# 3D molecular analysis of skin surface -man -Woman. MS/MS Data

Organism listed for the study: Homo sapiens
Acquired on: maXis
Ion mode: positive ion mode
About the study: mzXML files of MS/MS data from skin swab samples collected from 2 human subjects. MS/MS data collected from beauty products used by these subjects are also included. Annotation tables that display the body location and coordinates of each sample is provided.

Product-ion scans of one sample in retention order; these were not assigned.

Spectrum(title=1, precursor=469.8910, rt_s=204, mz=[468.262, 467.269, 307.136, 207.096, 261.026, 173.076, 440.103, 455.101, 267.137, 453.184, 461.270, 211.092, 413.163, 467.773, 308.980, 276.154, 428.254, 111.074, 177.109, 245.131, 459.782, 437.123, 379.067, 374.020, 411.139, 421.176, 451.250, 358.229], abundance=[100, 93, 69, 68, 68, 64, 62, 62, 59, 58, 58, 54, 53, 53, 52, 49, 49, 48, 48, 47, 47, 46, 44, 43, 43, 43, 42, 41])

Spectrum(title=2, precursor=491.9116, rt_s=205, mz=[483.774, 276.154, 483.285, 412.823, 150.082, 177.109, 247.032, 489.810, 283.151, 327.117, 89.061, 490.209, 473.211, 221.133, 434.017, 458.038, 461.776, 163.078, 417.184, 251.158, 461.276, 477.214, 95.886, 254.134, 489.308, 249.107, 374.085, 311.120], abundance=[100, 83, 75, 58, 49, 49, 49, 49, 47, 47, 46, 46, 45, 44, 44, 44, 44, 43, 43, 42, 42, 42, 41, 41, 40, 39, 39, 38])

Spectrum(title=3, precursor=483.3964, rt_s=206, mz=[373.070, 342.200, 166.090, 425.220, 210.113, 237.129, 275.969, 425.175, 481.165, 230.150, 232.140, 397.084, 252.165, 102.067, 247.135, 421.985, 323.053, 421.050, 432.108, 251.165, 480.798, 358.157, 404.957, 137.064, 481.811, 253.101, 306.934, 430.752], abundance=[100, 94, 89, 87, 81, 81, 81, 81, 81, 79, 79, 79, 78, 76, 76, 76, 75, 73, 73, 71, 71, 68, 67, 65, 65, 63, 63, 63])

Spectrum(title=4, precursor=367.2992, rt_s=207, mz=[251.123, 309.171, 321.074, 308.172, 109.104, 252.126, 312.132, 313.061, 165.215, 365.188, 195.203, 294.138, 349.195, 286.900, 212.134, 221.074, 197.875, 247.245, 232.905, 293.133, 365.222, 305.179, 365.127, 152.085, 240.169, 220.905, 290.989, 321.042], abundance=[100, 94, 92, 74, 72, 72, 71, 71, 67, 65, 61, 61, 61, 57, 56, 56, 54, 54, 53, 53, 53, 51, 50, 47, 47, 46, 46, 46])

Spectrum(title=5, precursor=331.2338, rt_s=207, mz=[255.093, 283.118, 283.064, 173.133, 288.094, 122.042, 285.107, 264.955, 279.204, 313.137, 183.066, 253.117, 314.153, 178.050, 288.121, 293.165, 151.081, 167.071, 296.195, 287.124, 169.058, 237.108, 303.111, 301.091, 221.032, 242.051, 298.322, 285.332], abundance=[100, 61, 58, 55, 54, 53, 51, 49, 48, 48, 46, 45, 45, 43, 43, 43, 42, 41, 41, 38, 37, 35, 35, 29, 25, 22, 17, 16])

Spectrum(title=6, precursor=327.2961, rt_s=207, mz=[285.275, 309.109, 151.872, 259.087, 291.105, 312.209, 181.090, 193.154, 267.262, 211.086, 264.939, 129.068, 289.210, 325.155, 249.259, 113.978, 165.128, 275.199, 286.284, 295.853, 210.050, 282.128, 265.146, 325.183, 232.182, 292.066, 247.937, 291.210], abundance=[100, 66, 49, 49, 48, 46, 45, 45, 42, 37, 37, 36, 35, 35, 34, 33, 33, 32, 32, 32, 31, 31, 31, 29, 28, 25, 24, 24])

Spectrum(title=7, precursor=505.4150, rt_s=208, mz=[502.814, 503.315, 503.810, 177.114, 295.709, 503.243, 276.163, 210.116, 232.125, 287.098, 358.975, 159.101, 317.700, 221.132, 320.177, 133.087, 211.115, 276.101, 307.223, 403.145, 450.781, 461.891, 445.251, 454.184, 249.148, 337.034, 243.052, 416.108], abundance=[100, 88, 83, 69, 64, 60, 57, 55, 55, 55, 54, 51, 51, 50, 49, 48, 45, 45, 45, 45, 45, 45, 44, 44, 43, 42, 41, 41])

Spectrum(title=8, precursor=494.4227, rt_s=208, mz=[221.139, 415.191, 471.671, 341.218, 256.133, 265.163, 449.131, 195.781, 475.247, 199.120, 326.042, 215.112, 177.112, 153.041, 239.070, 298.075, 331.207, 492.310, 398.143, 133.086, 243.151, 431.008, 323.232, 233.078, 374.963, 397.135, 475.577, 176.075], abundance=[100, 72, 72, 70, 67, 66, 63, 60, 59, 57, 57, 56, 54, 53, 53, 53, 53, 53, 51, 50, 50, 50, 48, 47, 46, 44, 44, 43])

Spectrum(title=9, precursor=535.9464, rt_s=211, mz=[300.112, 218.143, 261.054, 500.351, 177.112, 207.049, 249.044, 525.822, 533.341, 467.270, 533.838, 174.082, 478.175, 334.129, 222.146, 439.239, 509.216, 149.056, 527.294, 385.204, 477.945, 396.925, 517.334, 273.216, 419.219, 443.205, 476.984, 343.106], abundance=[100, 92, 82, 80, 77, 76, 76, 76, 71, 70, 68, 67, 65, 64, 62, 61, 61, 59, 59, 58, 58, 56, 56, 55, 55, 55, 55, 53])

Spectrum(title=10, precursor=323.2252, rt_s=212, mz=[109.108, 238.956, 256.892, 265.276, 267.166, 265.247, 138.056, 285.280, 321.228, 203.104, 181.047, 245.072, 213.990, 258.038, 253.067, 282.994, 321.157, 267.257, 299.086, 289.133, 104.017], abundance=[100, 75, 70, 70, 69, 67, 66, 66, 64, 61, 59, 56, 55, 55, 52, 48, 48, 47, 47, 39, 30])

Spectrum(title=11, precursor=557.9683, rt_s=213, mz=[509.611, 555.360, 549.815, 341.137, 340.840, 555.897, 318.254, 555.850, 287.147, 532.946, 468.651, 526.996, 526.512, 547.331, 266.178, 346.213, 526.279, 409.180, 101.093, 440.253, 524.163, 216.978, 239.125, 405.125, 555.114, 549.317, 555.273, 151.039], abundance=[100, 100, 96, 91, 89, 89, 87, 86, 82, 82, 80, 80, 79, 79, 75, 73, 73, 71, 70, 70, 70, 68, 68, 68, 68, 66, 66, 64])

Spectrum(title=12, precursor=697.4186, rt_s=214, mz=[465.195, 279.025, 270.916, 630.135, 251.064, 637.177, 343.103, 554.158, 352.117, 397.128, 345.011, 463.822, 181.049, 190.017, 279.148, 215.027, 287.967, 250.746, 452.113, 695.287, 314.097, 430.026, 685.179, 512.192, 233.023, 615.250, 627.186, 675.356], abundance=[100, 96, 89, 89, 85, 85, 83, 83, 81, 81, 80, 80, 78, 78, 78, 74, 74, 72, 72, 70, 69, 67, 67, 65, 63, 61, 59, 59])

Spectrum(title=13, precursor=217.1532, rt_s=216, mz=[202.062, 199.030, 172.906, 159.064, 158.966, 173.136, 177.061, 177.038, 119.880], abundance=[100, 88, 79, 72, 70, 67, 67, 53, 23])

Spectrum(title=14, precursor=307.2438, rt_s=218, mz=[131.051, 255.144, 265.147, 133.059, 132.049, 161.098, 129.055, 146.075, 157.067, 264.040, 248.056, 205.156, 305.030, 80.926, 228.908, 287.197, 248.899, 249.141, 264.088, 249.097, 158.064, 187.106, 211.089, 305.155, 107.046], abundance=[100, 75, 56, 54, 52, 48, 47, 44, 44, 44, 40, 38, 36, 35, 35, 35, 32, 32, 31, 30, 29, 29, 29, 29, 27])

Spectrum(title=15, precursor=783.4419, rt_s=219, mz=[740.994, 724.668, 163.078, 441.146, 678.212, 715.240, 708.673, 779.320, 451.157, 385.025, 181.084, 698.945, 288.007, 707.164, 658.945, 208.068, 423.036, 556.192, 718.202, 406.018, 724.202, 749.179, 737.213, 365.941, 403.129, 417.094, 425.286, 673.211], abundance=[100, 78, 75, 72, 69, 69, 66, 66, 65, 63, 62, 62, 57, 55, 54, 52, 51, 51, 51, 49, 49, 49, 48, 46, 46, 46, 46, 46])

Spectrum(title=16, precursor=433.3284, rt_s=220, mz=[307.167, 361.177, 131.051, 349.182, 287.177, 305.161, 159.114, 107.000, 281.156, 166.062, 431.252, 186.066, 307.028, 159.079, 221.160, 143.085, 166.091, 95.050, 107.047, 391.241, 417.151, 265.108, 312.055, 313.927, 333.187, 213.010, 283.061, 393.914], abundance=[100, 55, 44, 35, 30, 27, 26, 26, 26, 25, 25, 24, 23, 22, 22, 22, 22, 21, 21, 21, 21, 21, 21, 20, 20, 20, 19, 19])

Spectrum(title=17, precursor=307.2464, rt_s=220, mz=[234.069, 251.168, 291.162, 131.047, 200.075, 240.077, 159.079, 101.061, 291.207, 98.979, 271.151, 237.933, 274.181, 133.100, 305.162, 305.214, 254.871, 258.866, 141.074, 146.095, 235.075, 259.860, 238.258, 128.071, 239.063, 237.804, 237.825, 291.268], abundance=[100, 81, 79, 78, 76, 76, 75, 70, 70, 65, 63, 62, 60, 56, 56, 54, 51, 49, 46, 46, 46, 46, 43, 36, 33, 21, 21, 21])

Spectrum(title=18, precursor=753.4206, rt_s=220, mz=[649.150, 527.174, 533.198, 191.077, 345.081, 521.006, 337.129, 410.143, 272.175, 557.014, 307.108, 337.099, 286.122, 334.202, 379.206, 687.211, 389.123, 198.951, 454.269, 255.074, 335.130, 340.065, 415.240, 294.008, 505.272, 716.188, 394.376, 423.118], abundance=[100, 81, 74, 71, 69, 69, 64, 64, 63, 63, 61, 60, 57, 57, 56, 56, 54, 53, 53, 51, 51, 51, 50, 47, 46, 44, 43, 43])

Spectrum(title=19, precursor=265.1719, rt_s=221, mz=[205.087, 190.061, 217.083, 117.071, 128.063, 263.127, 247.139, 146.027, 116.057, 187.074, 204.071, 195.022, 235.096, 145.070, 257.099, 115.055, 193.115, 207.059, 219.105, 173.060, 156.049, 252.997, 147.053, 263.177, 191.063, 119.153, 223.102, 121.070], abundance=[100, 66, 64, 50, 49, 45, 43, 39, 37, 37, 37, 36, 36, 34, 34, 33, 33, 32, 31, 29, 28, 28, 27, 26, 24, 21, 18, 12])

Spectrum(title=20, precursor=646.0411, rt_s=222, mz=[399.093, 291.183, 397.980, 464.003, 637.895, 268.038, 460.123, 478.045, 600.196, 566.095, 644.242, 379.191, 453.553, 603.648, 427.106, 210.076, 636.489, 643.410, 643.914, 151.047, 153.091, 259.136, 584.156, 219.073, 344.021, 401.182, 440.946, 447.547], abundance=[100, 97, 89, 89, 89, 79, 79, 79, 79, 75, 75, 74, 74, 70, 69, 66, 66, 66, 66, 64, 64, 64, 64, 61, 61, 61, 61, 61])

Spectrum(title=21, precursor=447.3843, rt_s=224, mz=[177.114, 133.083, 427.171, 222.143, 294.844, 311.113, 234.139, 265.104, 184.031, 162.906, 131.086, 147.046, 221.986, 355.140, 433.253, 311.089, 405.213, 193.096, 245.115, 375.194, 414.895, 282.940, 307.146, 369.910, 379.101, 445.223, 232.137, 401.126], abundance=[100, 95, 71, 67, 65, 57, 51, 51, 50, 49, 48, 48, 48, 48, 47, 46, 45, 43, 43, 43, 43, 42, 42, 42, 41, 41, 40, 40])

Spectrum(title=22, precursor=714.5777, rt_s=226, mz=[711.929, 705.858, 263.064, 361.199, 410.159, 530.578, 542.987, 619.724, 651.159, 153.091, 327.128, 428.760, 537.161, 181.119, 291.091, 217.063, 601.708, 712.939, 124.050, 653.156, 461.199, 702.257, 427.204, 581.225, 421.213, 471.157, 712.422, 639.151], abundance=[100, 88, 59, 59, 57, 54, 54, 53, 53, 48, 48, 47, 47, 46, 44, 43, 43, 43, 42, 42, 41, 41, 40, 40, 39, 39, 39, 38])

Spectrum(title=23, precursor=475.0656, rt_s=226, mz=[221.142, 473.261, 467.734, 469.263, 473.310, 346.190, 167.066, 458.217, 439.134, 250.796, 284.086, 265.154, 177.108, 380.012, 406.259, 472.691, 89.061, 243.148, 191.116, 237.089, 254.179, 397.099, 367.351, 453.942, 305.151, 385.223, 279.111, 436.225], abundance=[100, 51, 41, 41, 40, 39, 38, 38, 36, 35, 35, 34, 33, 33, 33, 33, 32, 32, 31, 30, 30, 30, 28, 28, 27, 27, 26, 26])

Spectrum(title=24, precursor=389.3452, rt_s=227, mz=[387.138, 223.075, 144.105, 262.068, 295.118, 290.986, 306.094, 341.128, 213.106, 97.073, 137.055, 387.198, 179.109, 248.078, 337.107, 359.152, 387.069, 351.128, 123.115, 322.031, 280.880, 318.027, 87.056, 329.179, 369.268, 285.107, 373.224, 167.102], abundance=[100, 86, 80, 80, 78, 76, 76, 76, 75, 71, 71, 71, 68, 68, 68, 68, 66, 64, 63, 63, 61, 61, 59, 59, 59, 58, 58, 53])

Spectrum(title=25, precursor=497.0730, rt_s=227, mz=[495.308, 323.225, 471.377, 489.696, 489.951, 243.135, 491.277, 494.923, 304.933, 476.954, 254.157, 208.105, 295.152, 381.978, 201.934, 97.943, 259.004, 265.163, 492.275, 459.048, 471.084, 209.148, 461.221, 345.373, 441.147, 180.149, 491.948, 177.120], abundance=[100, 68, 65, 65, 64, 62, 62, 60, 59, 59, 58, 56, 56, 56, 55, 54, 54, 54, 54, 53, 53, 51, 51, 50, 50, 49, 49, 47])

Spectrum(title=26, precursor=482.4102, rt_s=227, mz=[243.157, 199.124, 265.169, 479.238, 213.103, 300.191, 221.135, 253.951, 257.818, 476.932, 280.173, 323.862, 265.195, 351.188, 188.137, 318.122, 474.957, 124.079, 276.154, 435.224, 172.096, 262.123, 220.131, 414.243, 441.134, 244.179, 336.118, 420.931], abundance=[100, 54, 53, 49, 46, 45, 44, 43, 43, 43, 42, 41, 39, 39, 38, 38, 37, 37, 37, 37, 36, 36, 35, 33, 33, 32, 32, 32])

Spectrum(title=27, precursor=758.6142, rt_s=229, mz=[756.448, 755.961, 373.213, 167.072, 337.198, 566.138, 536.691, 595.672, 311.296, 385.142, 391.190, 755.390, 243.173, 539.003, 631.109, 509.687, 413.308, 565.144, 561.164, 729.224, 183.066, 488.063, 512.148, 648.173, 702.242, 341.193, 499.168, 613.809], abundance=[100, 68, 59, 54, 49, 49, 48, 47, 46, 46, 46, 46, 45, 45, 45, 44, 43, 43, 41, 41, 40, 40, 40, 40, 39, 38, 38, 38])

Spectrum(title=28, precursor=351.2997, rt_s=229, mz=[349.200, 307.670, 253.114, 218.172, 239.208, 195.036, 237.178, 317.211, 293.207, 306.119, 109.058, 290.060, 222.772, 333.053, 217.081, 289.146, 119.145, 275.236, 311.135, 244.948, 181.060, 331.161], abundance=[100, 38, 38, 37, 36, 33, 33, 31, 29, 27, 26, 26, 26, 26, 25, 25, 22, 20, 18, 17, 10, 8])

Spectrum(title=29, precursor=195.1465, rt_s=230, mz=[131.001, 140.107, 112.989, 133.087, 193.085, 135.008, 172.992, 106.109], abundance=[100, 96, 83, 81, 79, 72, 57, 42])

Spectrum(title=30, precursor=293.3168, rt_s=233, mz=[142.120, 167.120, 140.111, 249.144, 191.140, 273.216, 235.044, 273.111, 291.165, 103.037, 142.077, 229.173, 161.130, 201.174, 291.231, 246.117, 160.138, 274.220, 112.115, 229.950], abundance=[100, 57, 56, 54, 50, 50, 42, 42, 41, 40, 40, 37, 36, 36, 36, 32, 30, 26, 25, 14])

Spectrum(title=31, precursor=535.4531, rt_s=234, mz=[221.143, 155.108, 447.260, 406.809, 356.074, 241.046, 520.656, 133.084, 267.165, 296.695, 318.069, 420.205, 532.321, 243.151, 277.097, 178.122, 203.070, 233.144, 375.225, 238.095, 371.109, 387.151, 309.116, 398.055, 519.295, 533.274, 117.092, 132.983], abundance=[100, 96, 88, 85, 81, 78, 75, 71, 68, 65, 65, 65, 65, 63, 63, 62, 62, 62, 62, 60, 60, 60, 59, 59, 59, 57, 56, 56])

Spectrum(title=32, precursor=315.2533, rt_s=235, mz=[124.909, 156.815, 182.074, 107.050, 233.108, 270.163, 146.887, 276.035, 101.879, 236.107, 171.097, 253.123, 296.318, 163.155, 282.178, 125.058, 213.077, 255.058, 224.903, 279.324, 194.997, 239.226, 296.062, 254.083, 295.702, 273.311, 296.346, 279.298], abundance=[100, 95, 92, 88, 83, 75, 69, 69, 66, 66, 64, 64, 63, 58, 56, 54, 53, 53, 51, 51, 49, 47, 46, 42, 39, 31, 31, 29])

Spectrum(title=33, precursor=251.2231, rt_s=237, mz=[135.855, 205.014, 117.060, 249.179], abundance=[100, 78, 63, 49])

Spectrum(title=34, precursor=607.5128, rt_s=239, mz=[243.151, 605.201, 265.162, 605.742, 588.859, 605.374, 102.074, 586.138, 375.237, 562.834, 207.074, 162.071, 236.150, 393.196, 351.184, 276.154, 361.157, 585.373, 283.182, 309.193, 134.089, 186.058, 387.147, 425.101, 593.256, 216.085, 221.139, 382.892], abundance=[100, 99, 67, 67, 65, 65, 64, 61, 60, 60, 55, 54, 53, 53, 49, 46, 45, 45, 41, 41, 40, 40, 40, 40, 40, 39, 39, 38])

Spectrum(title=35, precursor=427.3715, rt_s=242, mz=[384.119, 117.073, 292.206, 260.033, 286.187, 384.197, 425.278, 280.097, 388.217, 260.069, 408.653, 160.994, 412.132, 383.211, 408.239, 368.107, 203.762, 425.204, 335.210, 345.347, 367.359, 375.305], abundance=[100, 98, 96, 94, 81, 77, 77, 73, 73, 71, 71, 67, 67, 60, 56, 52, 48, 35, 23, 12, 10, 10])

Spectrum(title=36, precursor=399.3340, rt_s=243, mz=[91.058, 263.161, 392.132, 155.089, 343.261, 123.048, 358.131, 382.285, 298.144, 340.106, 384.986, 212.207, 111.079, 371.224, 215.798, 357.085, 357.209, 343.169, 347.217, 397.215, 303.046], abundance=[100, 83, 78, 65, 65, 63, 63, 63, 62, 60, 60, 58, 55, 52, 51, 51, 49, 46, 46, 38, 20])

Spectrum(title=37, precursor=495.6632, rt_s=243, mz=[221.136, 165.056, 301.841, 494.073, 280.170, 210.110, 307.262, 271.168, 325.084, 490.282, 135.103, 168.110, 406.103, 254.141, 300.102, 265.162, 445.302, 133.080, 453.150, 457.243, 310.121, 487.743, 267.166, 421.107, 188.104, 270.120, 272.194, 493.275], abundance=[100, 78, 78, 72, 71, 66, 64, 61, 61, 61, 60, 59, 59, 58, 56, 55, 54, 53, 53, 53, 51, 51, 49, 49, 48, 48, 48, 48])

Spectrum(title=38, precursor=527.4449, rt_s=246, mz=[199.125, 243.154, 276.191, 133.085, 144.079, 221.145, 412.160, 519.309, 353.238, 492.986, 251.127, 176.030, 375.192, 462.084, 271.060, 455.249, 471.278, 521.810, 525.179, 456.366, 491.273, 512.210, 103.025, 299.950, 432.082, 437.993, 223.096, 452.947], abundance=[100, 53, 52, 42, 41, 40, 39, 39, 38, 38, 37, 35, 35, 35, 35, 34, 34, 34, 33, 32, 32, 32, 31, 31, 31, 31, 30, 30])

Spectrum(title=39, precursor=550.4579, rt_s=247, mz=[133.088, 177.111, 265.169, 199.128, 200.129, 271.164, 384.217, 323.865, 102.069, 216.085, 243.153, 256.165, 155.099, 386.220, 235.817, 545.071, 418.241, 351.225, 544.830, 190.124, 270.837, 331.211, 353.874, 301.841, 548.840, 280.809, 339.724, 348.192], abundance=[100, 75, 75, 65, 60, 59, 58, 57, 56, 55, 55, 55, 54, 54, 53, 53, 51, 50, 50, 48, 48, 48, 48, 47, 47, 46, 46, 46])

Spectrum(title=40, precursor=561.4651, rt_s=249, mz=[559.284, 221.139, 406.765, 555.831, 294.841, 559.011, 559.091, 243.141, 265.163, 285.211, 380.652, 133.088, 146.093, 332.117, 468.177, 514.676, 302.166, 457.072, 518.996, 449.257, 451.263, 511.701, 199.122, 434.522, 475.112, 481.260, 411.130, 454.935], abundance=[100, 89, 81, 77, 74, 73, 72, 70, 68, 63, 63, 62, 62, 60, 60, 59, 58, 58, 58, 57, 57, 57, 56, 56, 54, 54, 53, 53])

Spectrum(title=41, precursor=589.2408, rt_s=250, mz=[587.596, 265.161, 583.824, 395.222, 316.853, 324.198, 359.212, 155.099, 583.588, 586.354, 210.125, 327.848, 564.217, 133.087, 397.238, 480.288, 490.197, 199.128, 243.152, 384.704, 199.089, 124.077, 320.180, 586.601, 325.112, 331.199, 515.322, 583.342], abundance=[100, 84, 74, 70, 69, 67, 64, 63, 62, 62, 59, 59, 59, 58, 56, 56, 56, 55, 55, 54, 53, 52, 52, 52, 51, 51, 51, 51])

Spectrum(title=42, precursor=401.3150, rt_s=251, mz=[168.079, 367.088, 91.055, 209.932, 381.118, 387.222, 175.116, 328.926, 384.154, 249.016, 312.209, 329.092, 365.186, 383.203, 343.176, 355.909, 243.117, 291.196, 336.147, 399.132, 149.128, 280.913, 306.972, 355.185, 191.063, 355.140, 384.186, 179.868], abundance=[100, 96, 93, 91, 91, 86, 82, 80, 77, 73, 73, 73, 71, 71, 68, 68, 62, 62, 62, 62, 59, 59, 59, 59, 50, 50, 48, 45])

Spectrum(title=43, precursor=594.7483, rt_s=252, mz=[572.923, 339.717, 175.079, 331.860, 243.160, 411.740, 121.061, 168.102, 455.134, 593.062, 593.168, 588.825, 235.099, 153.049, 157.085, 287.177, 359.194, 425.963, 469.724, 483.660, 335.177, 505.303, 113.061, 394.092, 427.225, 283.152, 360.152, 417.151], abundance=[100, 97, 87, 87, 84, 84, 81, 81, 81, 81, 80, 78, 73, 72, 70, 70, 70, 70, 70, 70, 69, 69, 67, 67, 67, 66, 66, 66])

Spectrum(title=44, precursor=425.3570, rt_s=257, mz=[130.040, 423.283, 180.077, 337.235, 423.227, 354.915, 89.953, 349.181, 343.250, 407.210, 290.175, 323.060, 324.206, 423.839, 311.904, 409.152, 246.860, 144.983, 312.034, 380.140, 359.220, 149.094, 423.794, 293.677, 410.876, 220.004, 409.212], abundance=[100, 95, 93, 89, 85, 84, 80, 80, 75, 73, 71, 69, 64, 60, 58, 58, 55, 51, 51, 51, 42, 40, 40, 31, 27, 20, 16])

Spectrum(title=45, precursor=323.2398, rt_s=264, mz=[285.283, 279.105, 218.128, 198.049, 144.055, 201.180, 263.924, 263.119, 78.966, 163.068, 202.107, 279.195, 198.954, 267.260, 225.854, 284.291, 252.112, 251.862, 189.954, 251.900, 321.185], abundance=[100, 48, 45, 41, 38, 38, 34, 33, 32, 32, 32, 32, 31, 30, 29, 23, 22, 21, 20, 18, 17])

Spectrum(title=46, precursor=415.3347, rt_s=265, mz=[340.131, 364.105, 135.077, 311.096, 409.192, 314.259, 284.952, 375.835, 413.282, 413.348, 221.139, 399.136, 216.981, 356.980, 413.243, 397.220, 192.143, 317.236, 352.199], abundance=[100, 98, 91, 87, 87, 73, 71, 67, 67, 65, 64, 60, 58, 55, 55, 51, 40, 40, 31])

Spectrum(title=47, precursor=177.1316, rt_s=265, mz=[158.006, 159.124, 101.949, 158.119, 174.989, 135.003, 175.105, 160.084, 138.051, 174.971, 100.085, 86.905], abundance=[100, 68, 64, 50, 50, 49, 49, 45, 43, 38, 19, 5])

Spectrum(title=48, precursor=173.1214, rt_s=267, mz=[135.117, 120.082, 130.966, 155.005, 99.035, 158.061, 111.978, 130.013, 131.998, 128.983, 131.971, 126.138, 146.996, 158.001, 141.008, 125.056], abundance=[100, 95, 88, 86, 78, 77, 68, 60, 58, 57, 55, 54, 51, 51, 48, 38])

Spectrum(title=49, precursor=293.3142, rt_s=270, mz=[160.133, 254.084, 130.072, 195.117, 229.200, 265.708, 291.136, 285.729, 175.142, 291.241, 102.088, 142.124, 235.942, 107.052, 237.142, 276.734, 235.130, 277.214, 234.085, 233.148, 270.975, 273.215, 275.203, 159.878, 258.195, 194.975, 164.137], abundance=[100, 73, 72, 66, 65, 61, 61, 55, 53, 52, 49, 48, 48, 44, 42, 42, 40, 37, 36, 35, 33, 32, 32, 31, 30, 27, 6])

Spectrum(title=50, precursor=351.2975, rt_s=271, mz=[141.074, 190.088, 293.135, 210.214, 205.151, 117.075, 247.098, 309.155, 349.187, 293.210, 324.127], abundance=[100, 100, 94, 92, 90, 86, 84, 80, 78, 73, 73])

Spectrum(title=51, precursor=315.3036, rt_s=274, mz=[303.714, 293.087, 313.209, 243.114, 232.049, 235.973, 268.941, 149.014, 297.230, 255.109, 296.185, 282.111], abundance=[100, 85, 67, 63, 60, 60, 58, 53, 53, 43, 38, 30])
